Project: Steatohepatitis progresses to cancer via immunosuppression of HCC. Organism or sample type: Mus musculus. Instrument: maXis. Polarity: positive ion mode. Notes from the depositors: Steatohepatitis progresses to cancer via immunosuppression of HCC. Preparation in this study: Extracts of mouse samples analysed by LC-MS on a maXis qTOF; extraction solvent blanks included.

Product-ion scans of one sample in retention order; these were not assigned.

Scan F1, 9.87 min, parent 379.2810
138.986 [1]
176.988 [1]
186.987 [1]
189.002 [1]
209.084 [1]
215.006 [1]
223.228 [1]
259.995 [1]
295.838 [1]
309.360 [1]
310.236 [1]
319.191 [1]
332.184 [1]
334.164 [1]
337.167 [5]
337.201 [4]
338.157 [1]
339.163 [2]
341.164 [1]
353.804 [1]
377.269 [12]
379.280 [100]

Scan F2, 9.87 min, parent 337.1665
131.000 [5]
140.987 [7]
142.999 [7]
157.013 [6]
167.006 [8]
169.015 [9]
170.994 [11]
171.032 [5]
174.990 [16]
175.024 [6]
189.003 [16]
199.028 [6]
201.005 [6]
213.047 [5]
215.022 [5]
223.096 [5]
233.097 [5]
237.036 [5]
241.053 [9]
253.075 [5]
335.159 [7]
337.167 [100]

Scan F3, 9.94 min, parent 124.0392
116.975 [5]
124.039 [100]

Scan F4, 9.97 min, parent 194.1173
85.061 [10]
91.055 [10]
107.048 [9]
135.044 [73]
137.050 [11]
142.972 [9]
161.098 [6]
166.980 [12]
170.944 [8]
172.975 [16]
194.120 [100]

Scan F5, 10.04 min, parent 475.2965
166.985 [14]
184.888 [13]
206.018 [12]
218.147 [11]
242.904 [12]
251.045 [65]
256.094 [11]
270.975 [14]
285.259 [12]
307.110 [82]
337.733 [12]
363.174 [100]
364.177 [20]
404.736 [12]
412.809 [16]
419.239 [95]
420.242 [36]
421.216 [20]
428.867 [12]
455.368 [11]
473.362 [18]
475.302 [81]

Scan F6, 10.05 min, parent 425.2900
111.116 [3]
150.133 [4]
155.010 [31]
183.042 [40]
184.043 [10]
191.034 [4]
199.157 [3]
229.172 [3]
239.159 [5]
270.880 [3]
271.868 [4]
297.286 [3]
299.253 [4]
326.171 [4]
342.262 [4]
360.199 [4]
375.029 [4]
381.855 [5]
402.898 [4]
423.091 [4]
423.287 [12]
425.286 [100]

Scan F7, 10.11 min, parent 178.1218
91.057 [6]
118.969 [5]
119.048 [22]
121.063 [5]
131.002 [12]
135.929 [10]
153.933 [6]
165.931 [7]
178.120 [100]

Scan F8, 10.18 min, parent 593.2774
231.085 [1]
431.187 [4]
432.197 [3]
433.204 [1]
445.201 [2]
446.208 [2]
447.217 [2]
460.224 [6]
461.238 [6]
462.235 [3]
473.205 [1]
489.212 [1]
492.214 [1]
505.219 [4]
519.240 [3]
533.253 [13]
534.260 [3]
535.262 [1]
546.424 [1]
564.227 [1]
591.463 [2]
593.278 [100]

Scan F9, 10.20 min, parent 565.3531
96.090 [6]
123.119 [5]
137.999 [5]
139.148 [5]
145.086 [100]
146.087 [8]
155.011 [6]
162.956 [7]
186.964 [5]
191.903 [5]
212.057 [6]
225.057 [9]
235.212 [5]
281.080 [16]
283.839 [5]
297.076 [7]
363.210 [6]
467.263 [6]
488.956 [8]
498.301 [6]
533.326 [6]
547.351 [10]

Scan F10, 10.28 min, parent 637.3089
147.114 [8]
260.999 [5]
316.193 [4]
337.023 [19]
393.090 [9]
394.095 [6]
469.125 [4]
483.904 [4]
522.460 [5]
524.994 [4]
525.193 [16]
526.189 [6]
527.136 [5]
558.443 [4]
565.883 [4]
581.239 [36]
582.241 [18]
587.116 [4]
595.137 [5]
600.005 [4]
603.813 [4]
637.306 [100]

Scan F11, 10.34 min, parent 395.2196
157.015 [22]
169.050 [22]
174.990 [41]
177.004 [42]
191.003 [18]
213.046 [18]
231.050 [15]
257.087 [17]
313.168 [27]
315.162 [18]
331.174 [34]
333.175 [24]
349.143 [19]
349.187 [86]
351.183 [31]
353.279 [29]
354.197 [35]
354.278 [16]
367.201 [100]
372.202 [72]
373.215 [24]
374.204 [39]

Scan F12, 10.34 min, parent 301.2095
80.950 [11]
147.991 [7]
151.866 [8]
154.938 [6]
162.907 [5]
174.900 [9]
201.205 [8]
240.235 [6]
243.109 [12]
253.864 [7]
257.191 [5]
257.248 [8]
258.112 [5]
258.221 [7]
258.245 [16]
261.099 [6]
276.260 [7]
276.948 [6]
295.770 [5]
299.246 [15]
299.313 [8]
301.211 [100]

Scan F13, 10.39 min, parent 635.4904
142.999 [7]
161.957 [8]
162.102 [8]
162.906 [9]
185.973 [8]
222.140 [7]
252.052 [9]
325.274 [6]
329.238 [7]
337.228 [15]
346.797 [8]
353.285 [8]
420.113 [9]
438.051 [10]
513.440 [9]
586.173 [13]
587.760 [10]
596.822 [7]
603.367 [8]
633.249 [6]
633.487 [8]
635.489 [100]

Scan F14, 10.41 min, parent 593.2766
95.086 [11]
165.082 [5]
334.236 [7]
348.256 [6]
351.321 [6]
366.267 [7]
368.276 [5]
396.324 [6]
419.217 [5]
432.235 [5]
432.788 [5]
445.205 [8]
460.229 [10]
461.241 [7]
505.242 [6]
506.238 [8]
533.259 [7]
566.280 [6]
577.241 [4]
590.479 [6]
591.476 [5]
593.280 [100]

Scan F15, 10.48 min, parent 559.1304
91.049 [5]
223.062 [11]
224.064 [5]
225.043 [8]
227.034 [7]
246.051 [5]
285.007 [17]
287.000 [7]
297.058 [5]
301.054 [6]
302.068 [8]
355.067 [8]
356.067 [9]
357.069 [16]
358.069 [8]
372.102 [10]
373.104 [34]
374.100 [14]
424.307 [8]
518.013 [6]
556.349 [5]
559.135 [100]

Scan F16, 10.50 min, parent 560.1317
115.076 [9]
224.065 [10]
226.046 [10]
299.139 [5]
300.070 [6]
300.143 [8]
302.054 [13]
352.897 [5]
356.064 [11]
357.070 [10]
358.070 [6]
372.101 [9]
372.907 [6]
373.106 [12]
374.102 [13]
375.108 [9]
419.074 [7]
453.088 [6]
489.419 [5]
543.430 [7]
558.108 [5]
560.132 [100]

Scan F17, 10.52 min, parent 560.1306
149.138 [6]
197.077 [7]
199.175 [6]
224.063 [13]
225.064 [14]
268.943 [6]
283.048 [6]
285.005 [7]
299.083 [7]
301.196 [7]
358.189 [6]
373.091 [9]
374.101 [11]
376.089 [7]
440.095 [6]
467.350 [7]
479.908 [8]
489.734 [6]
505.328 [7]
518.997 [6]
553.066 [9]
560.133 [100]

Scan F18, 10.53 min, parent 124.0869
115.955 [2]
124.088 [100]

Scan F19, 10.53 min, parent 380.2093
154.994 [10]
159.031 [10]
169.013 [13]
174.989 [23]
184.989 [15]
189.005 [65]
199.026 [23]
203.021 [20]
205.016 [13]
213.027 [14]
227.056 [18]
235.101 [21]
255.088 [10]
337.169 [31]
339.176 [26]
340.189 [25]
340.808 [11]
341.167 [23]
357.190 [100]
358.191 [24]
359.190 [21]
378.272 [10]

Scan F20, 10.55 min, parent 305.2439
113.062 [6]
152.059 [6]
209.109 [7]
261.200 [4]
282.899 [5]
286.135 [7]
287.092 [5]
288.148 [10]
299.893 [7]
302.077 [5]
303.223 [7]
305.247 [100]

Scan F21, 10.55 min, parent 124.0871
115.964 [5]
124.086 [100]

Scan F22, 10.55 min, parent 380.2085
131.003 [17]
143.000 [21]
166.991 [16]
171.000 [19]
174.986 [20]
181.035 [17]
185.009 [100]
189.009 [38]
199.004 [17]
201.008 [18]
203.022 [44]
217.035 [16]
227.057 [20]
235.098 [17]
283.119 [25]
337.174 [16]
339.181 [74]
340.190 [38]
341.174 [23]
341.200 [20]
357.190 [92]
359.189 [38]

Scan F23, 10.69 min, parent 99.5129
88.002 [43]
88.086 [29]
88.116 [23]
97.010 [100]

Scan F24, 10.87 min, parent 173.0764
85.948 [10]
111.981 [9]
133.929 [18]
140.947 [4]
149.935 [4]
150.943 [8]
169.951 [8]
173.078 [100]

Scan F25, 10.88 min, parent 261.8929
174.086 [56]
177.122 [51]
178.876 [51]
190.091 [59]
217.870 [51]
220.881 [59]
240.014 [66]
243.145 [100]
260.142 [78]

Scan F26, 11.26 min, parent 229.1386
115.926 [15]
125.096 [10]
142.989 [7]
149.073 [19]
149.942 [8]
163.962 [10]
166.907 [9]
176.113 [10]
184.894 [11]
186.978 [16]
229.140 [100]

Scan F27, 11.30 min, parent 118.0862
76.932 [5]
118.086 [100]

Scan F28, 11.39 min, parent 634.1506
207.035 [4]
223.062 [5]
224.065 [4]
225.065 [3]
226.052 [5]
228.042 [5]
283.051 [3]
285.009 [4]
288.002 [4]
299.058 [9]
301.061 [6]
356.069 [6]
357.065 [9]
358.069 [4]
371.101 [3]
372.103 [4]
373.100 [10]
374.096 [5]
375.098 [4]
448.118 [4]
631.454 [4]
634.150 [100]

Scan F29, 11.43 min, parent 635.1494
150.921 [5]
184.885 [9]
201.161 [5]
222.970 [5]
252.263 [7]
265.048 [5]
282.826 [4]
301.061 [4]
348.251 [6]
356.072 [6]
373.086 [5]
420.958 [5]
446.448 [4]
447.109 [5]
450.858 [4]
466.955 [5]
520.688 [4]
632.416 [6]
632.903 [6]
633.092 [5]
633.150 [100]
635.146 [53]

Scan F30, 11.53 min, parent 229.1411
100.074 [8]
115.966 [9]
118.964 [7]
119.977 [9]
160.086 [10]
160.971 [8]
161.081 [6]
163.963 [8]
183.976 [7]
184.887 [11]
184.950 [9]
186.820 [5]
205.992 [6]
229.141 [100]

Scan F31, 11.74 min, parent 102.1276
101.071 [100]
101.509 [12]
102.126 [30]

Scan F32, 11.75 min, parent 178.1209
92.059 [7]
119.050 [16]
135.929 [10]
137.924 [13]
153.934 [12]
176.089 [6]
178.122 [100]

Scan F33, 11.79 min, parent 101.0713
79.999 [6]
88.027 [9]
89.000 [6]
98.008 [13]
101.072 [100]

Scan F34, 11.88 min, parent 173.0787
114.061 [8]
151.939 [11]
156.860 [8]
157.121 [5]
173.079 [100]

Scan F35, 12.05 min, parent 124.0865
123.090 [8]
124.010 [2]
124.038 [16]
124.087 [100]

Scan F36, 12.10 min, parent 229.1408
100.042 [12]
119.970 [17]
145.957 [9]
160.083 [5]
165.961 [5]
172.085 [9]
180.835 [5]
184.887 [12]
186.960 [4]
187.950 [6]
188.975 [5]
189.106 [6]
222.939 [8]
229.139 [100]

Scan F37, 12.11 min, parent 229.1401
90.975 [4]
119.963 [6]
128.965 [4]
142.055 [5]
142.984 [8]
150.073 [8]
152.062 [3]
159.963 [6]
161.971 [5]
163.965 [14]
165.960 [5]
172.088 [8]
184.891 [17]
186.980 [7]
229.140 [100]

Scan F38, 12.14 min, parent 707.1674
183.043 [5]
224.067 [9]
225.045 [15]
266.015 [5]
285.014 [5]
286.016 [8]
287.015 [7]
299.062 [13]
355.068 [19]
356.065 [13]
357.064 [11]
359.027 [7]
360.028 [6]
371.093 [10]
373.104 [8]
405.200 [4]
431.090 [6]
446.120 [10]
664.446 [5]
700.991 [5]
705.483 [7]
707.172 [100]

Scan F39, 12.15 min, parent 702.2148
149.047 [17]
167.056 [14]
207.031 [15]
223.062 [32]
225.042 [53]
226.051 [14]
266.999 [18]
281.050 [17]
285.009 [38]
297.082 [31]
298.081 [25]
299.059 [34]
355.073 [75]
356.069 [27]
359.027 [35]
371.102 [100]
372.102 [24]
429.088 [25]
430.089 [15]
445.116 [49]
446.121 [15]
698.950 [15]

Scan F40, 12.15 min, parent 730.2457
166.129 [13]
184.073 [100]
218.900 [8]
231.157 [8]
266.964 [10]
314.275 [14]
316.096 [13]
320.776 [9]
364.210 [10]
401.254 [9]
418.833 [10]
420.278 [11]
485.754 [9]
604.690 [9]
685.431 [17]
686.437 [14]
687.438 [13]
727.474 [74]
727.976 [73]
728.479 [33]
728.552 [12]
730.241 [70]

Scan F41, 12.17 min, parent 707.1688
223.059 [5]
224.063 [3]
225.051 [3]
285.010 [5]
286.014 [3]
287.008 [4]
299.059 [6]
300.063 [4]
301.057 [5]
356.074 [4]
357.063 [3]
359.027 [4]
371.102 [7]
372.102 [9]
373.098 [10]
374.101 [5]
431.086 [5]
439.199 [3]
445.122 [4]
447.113 [7]
448.122 [3]
707.168 [100]

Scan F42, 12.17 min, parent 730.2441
125.001 [9]
184.051 [6]
184.073 [14]
206.890 [8]
215.135 [7]
232.067 [7]
295.890 [6]
314.167 [7]
334.003 [7]
468.708 [8]
603.512 [8]
608.364 [10]
686.435 [10]
696.677 [7]
706.498 [8]
727.369 [10]
727.472 [100]
727.969 [64]
728.134 [6]
728.471 [30]
728.532 [15]
730.247 [37]

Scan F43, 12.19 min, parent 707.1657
162.908 [5]
184.070 [6]
184.884 [5]
225.040 [9]
300.063 [7]
356.065 [4]
357.072 [5]
359.062 [6]
361.024 [4]
371.098 [8]
372.100 [8]
373.098 [13]
430.101 [5]
445.115 [5]
446.126 [5]
447.126 [4]
575.755 [4]
663.460 [6]
669.180 [4]
695.477 [5]
705.416 [5]
707.166 [100]

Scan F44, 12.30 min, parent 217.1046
80.947 [15]
90.977 [17]
133.928 [15]
134.923 [8]
135.922 [9]
151.941 [6]
171.946 [7]
175.032 [8]
176.953 [18]
186.117 [10]
200.169 [11]
217.104 [100]

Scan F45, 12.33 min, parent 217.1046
80.949 [10]
133.931 [31]
135.926 [9]
136.095 [4]
151.944 [11]
174.951 [9]
182.894 [9]
192.079 [12]
201.072 [8]
217.103 [100]

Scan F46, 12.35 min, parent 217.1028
80.952 [13]
133.931 [49]
158.117 [9]
174.956 [12]
217.103 [100]

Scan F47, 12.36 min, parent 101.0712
89.004 [3]
101.072 [100]

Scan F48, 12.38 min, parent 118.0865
114.952 [8]
118.088 [100]

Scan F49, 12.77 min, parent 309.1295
90.977 [29]
148.933 [10]
193.156 [11]
198.048 [11]
243.938 [9]
268.960 [6]
273.100 [7]
274.079 [10]
281.831 [7]
309.129 [100]

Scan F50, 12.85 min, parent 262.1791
115.966 [13]
130.085 [11]
135.001 [7]
163.150 [10]
185.079 [13]
204.003 [9]
205.137 [10]
209.893 [9]
210.877 [8]
215.881 [7]
216.956 [7]
221.869 [6]
225.908 [11]
227.147 [8]
233.898 [9]
237.884 [9]
237.999 [18]
238.835 [9]
238.871 [11]
243.882 [5]
258.887 [6]
262.175 [100]

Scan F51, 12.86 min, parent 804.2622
79.052 [13]
87.047 [14]
99.078 [10]
187.033 [11]
203.128 [23]
334.973 [12]
348.197 [13]
380.060 [20]
389.280 [14]
418.871 [13]
429.092 [11]
613.676 [12]
762.760 [12]
784.210 [12]
796.568 [11]
800.522 [11]
800.630 [13]
801.523 [15]
801.641 [12]
801.688 [14]
802.580 [14]
804.258 [100]

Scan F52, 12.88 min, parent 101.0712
89.001 [4]
101.071 [100]

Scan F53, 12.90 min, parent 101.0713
90.002 [3]
98.009 [16]
101.071 [100]

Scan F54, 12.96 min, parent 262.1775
126.062 [5]
126.965 [10]
145.063 [8]
173.058 [8]
210.881 [6]
216.895 [7]
218.870 [6]
238.811 [8]
245.154 [23]
246.192 [10]
256.005 [4]
258.882 [10]
259.206 [7]
260.136 [9]
262.180 [100]

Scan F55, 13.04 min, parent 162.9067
109.076 [13]
117.982 [12]
120.007 [10]
127.972 [12]
133.974 [8]
135.006 [5]
135.991 [10]
145.046 [7]
147.083 [9]
162.906 [100]

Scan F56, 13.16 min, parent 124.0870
80.050 [2]
124.086 [100]

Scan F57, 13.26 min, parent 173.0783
113.067 [11]
130.062 [15]
133.931 [5]
151.939 [5]
173.077 [100]

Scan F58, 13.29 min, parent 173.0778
90.976 [5]
130.060 [18]
133.934 [9]
173.077 [100]

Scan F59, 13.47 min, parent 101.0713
98.007 [10]
101.072 [100]

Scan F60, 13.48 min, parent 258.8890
87.978 [9]
90.978 [100]
118.065 [9]
140.902 [11]
160.127 [10]
190.966 [8]
194.014 [8]
216.970 [8]
218.165 [12]
240.270 [9]
240.879 [7]
257.089 [8]
257.112 [6]
257.171 [12]

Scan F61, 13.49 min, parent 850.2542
167.060 [22]
225.044 [55]
281.048 [28]
285.006 [15]
297.083 [59]
299.062 [24]
301.055 [19]
355.066 [100]
356.073 [54]
357.067 [48]
359.027 [58]
360.028 [30]
371.100 [39]
372.108 [33]
373.092 [39]
429.083 [19]
445.120 [34]
446.131 [22]
847.249 [19]
847.293 [19]
847.515 [21]
850.251 [20]

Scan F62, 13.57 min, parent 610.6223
87.042 [7]
90.978 [14]
184.890 [6]
276.874 [6]
281.302 [9]
282.277 [95]
283.280 [21]
299.306 [37]
309.327 [17]
310.312 [46]
327.336 [22]
328.336 [13]
329.161 [6]
440.964 [10]
547.552 [16]
565.348 [7]
565.562 [100]
566.571 [46]
567.566 [14]
567.818 [7]
607.341 [7]
608.725 [10]

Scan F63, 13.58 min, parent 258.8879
90.976 [100]
190.021 [13]
215.042 [8]
217.111 [11]
230.873 [7]
241.090 [6]
246.953 [6]
252.889 [4]
257.060 [5]
257.134 [10]
257.170 [8]
